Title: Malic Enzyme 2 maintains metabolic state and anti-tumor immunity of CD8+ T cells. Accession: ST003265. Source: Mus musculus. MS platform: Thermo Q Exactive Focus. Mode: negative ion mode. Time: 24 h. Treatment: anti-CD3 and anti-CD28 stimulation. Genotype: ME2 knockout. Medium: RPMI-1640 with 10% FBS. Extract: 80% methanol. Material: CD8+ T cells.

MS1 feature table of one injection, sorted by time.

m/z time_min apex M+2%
206.011 11.67 1.6e6 -
79.957 11.67 8.5e5 -
249.022 11.67 3.8e5 -
376.969 11.67 3.4e5 -
164.000 11.67 3.4e5 -
125.007 11.67 3.0e5 -
310.997 11.67 2.7e5 -
369.122 11.67 2.6e5 -
564.998 11.67 2.4e5 -
286.979 11.67 1.8e5 -
353.008 11.67 1.7e5 -
125.005 11.67 1.4e5 -
113.025 11.68 7.1e5 -
119.035 11.68 4.9e5 -
311.975 11.68 1.9e5 -
457.994 11.68 1.9e5 -
416.962 11.68 1.5e5 -
199.171 11.70 1.2e6 -
111.020 11.70 1.1e6 -
121.030 11.70 8.9e5 -
105.019 11.70 3.9e5 -
116.035 11.70 2.5e5 -
98.025 11.70 1.4e5 -
201.114 11.70 1.3e5 -
126.003 11.71 1.4e6 -
114.056 11.71 1.1e6 -
181.966 11.71 5.9e5 -
106.041 11.71 5.4e5 -
134.895 11.71 4.7e5 -
183.963 11.71 2.2e5 -
243.063 11.71 1.5e5 -
132.057 11.71 1.4e5 -
113.025 11.74 8.6e5 -
198.075 11.74 2.8e5 -
181.029 11.74 1.9e5 -
482.934 11.74 1.3e5 -
119.035 11.76 6.2e5 -
116.929 11.76 5.8e5 -
72.993 11.76 3.2e5 -
282.252 11.76 1.3e5 -
119.017 11.77 1.3e6 -
101.025 11.77 7.0e5 -
176.984 11.77 3.7e5 -
114.936 11.79 1.2e6 -
73.030 11.79 5.6e5 -
249.110 11.79 1.7e5 -
325.185 11.79 1.4e5 -
71.014 11.80 1.1e6 -
165.020 11.80 2.4e5 -
141.021 11.80 1.3e5 -
194.906 11.80 1.3e5 -
74.025 11.82 2.1e5 -
75.009 11.83 4.3e5 -
85.030 11.83 4.2e5 -
72.993 11.83 3.6e5 -
121.030 11.85 9.0e5 -
327.028 11.85 1.7e5 -
113.025 11.86 1.2e6 -
112.986 11.88 7.8e5 -
161.046 11.88 6.5e5 -
71.014 11.89 1.4e6 -
167.021 11.91 2.4e5 -
73.030 11.92 6.7e5 -
227.068 11.92 2.1e5 -
85.030 11.94 5.4e5 -
126.905 11.94 1.7e5 -
306.041 11.96 1.2e6 -
135.030 11.97 1.6e6 -
115.004 11.97 5.9e5 -
328.023 11.97 2.1e5 -
182.075 11.99 4.3e5 -
453.105 11.99 1.9e5 -
167.021 12.00 1.3e6 -
217.049 12.00 8.0e5 42
112.986 12.00 7.8e5 -
113.025 12.03 2.0e6 -
101.025 12.03 1.6e6 -
119.017 12.03 1.5e6 -
176.984 12.03 3.9e5 -
109.041 12.03 3.5e5 -
91.030 12.03 2.6e5 -
115.004 12.05 8.9e5 -
187.098 12.06 4.6e5 -
203.054 12.06 1.5e5 -
179.060 12.06 1.4e5 -
174.993 12.08 1.7e6 -
162.960 12.08 2.4e5 -
241.012 12.08 1.7e5 -
141.021 12.08 1.5e5 -
244.068 12.08 1.4e5 -
202.029 12.08 1.4e5 -
95.014 12.09 2.2e5 -
113.025 12.11 2.2e6 -
161.046 12.11 1.1e6 -
85.030 12.11 8.8e5 -
180.060 12.11 7.3e5 -
153.017 12.11 3.4e5 -
73.030 12.12 1.1e6 -
180.088 12.14 1.3e6 -
120.067 12.14 1.1e6 -
